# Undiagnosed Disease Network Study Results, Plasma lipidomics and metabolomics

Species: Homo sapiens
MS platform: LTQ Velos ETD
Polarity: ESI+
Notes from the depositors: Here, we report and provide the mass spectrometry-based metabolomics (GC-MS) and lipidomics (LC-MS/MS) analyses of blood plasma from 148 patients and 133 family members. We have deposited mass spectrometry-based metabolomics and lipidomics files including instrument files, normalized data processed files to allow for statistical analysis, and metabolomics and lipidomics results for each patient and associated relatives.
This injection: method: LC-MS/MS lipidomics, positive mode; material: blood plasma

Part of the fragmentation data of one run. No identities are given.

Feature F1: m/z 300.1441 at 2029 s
strong (>30%): 199.078 200.139 282.206 283.181
medium (5-30%): 154.192 212.199 238.287 239.248 240.241 244.179 254.179 256.239 257.995 259.051

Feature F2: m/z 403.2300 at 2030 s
strong (>30%): 283.255
medium (5-30%): 284.253 329.191 384.312 385.302
weak (<5%): 361.254

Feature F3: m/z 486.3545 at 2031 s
strong (>30%): 399.209 468.325 469.266
medium (5-30%): 401.112 426.167 428.389 450.207 451.233 467.478
weak (<5%): 398.267 412.272 427.308 441.305 477.920

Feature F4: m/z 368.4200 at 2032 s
strong (>30%): 327.160 350.237 351.205
medium (5-30%): 106.017 237.118 307.282 308.268 309.161 310.113 311.075 322.323 326.314 332.199 333.315

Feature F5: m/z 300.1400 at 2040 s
strong (>30%): 199.040 200.161 282.191 283.126
medium (5-30%): 225.162 237.203 239.230 240.164 242.093 254.299 264.179 265.132 272.324 281.123

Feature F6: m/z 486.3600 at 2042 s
strong (>30%): 92.003 144.839 219.796 255.233 265.144 283.264 288.790 294.688 311.291 343.127 343.223 426.208 444.068 484.544

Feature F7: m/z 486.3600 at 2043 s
strong (>30%): 399.243 468.349 469.264
medium (5-30%): 398.453 401.174 425.518 426.353 428.260 442.327 451.288 467.428 477.932
weak (<5%): 337.153 450.294

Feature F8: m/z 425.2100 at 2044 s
strong (>30%): 365.208 407.329
medium (5-30%): 123.136 281.115 295.189 337.201 343.186 351.049 364.420 367.299 379.289 389.363 406.336 408.410

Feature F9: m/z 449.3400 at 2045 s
strong (>30%): 335.180 389.242 431.346
medium (5-30%): 141.136 239.143 289.204 290.159 291.158 361.236 369.337 391.340 403.219 413.277 432.285
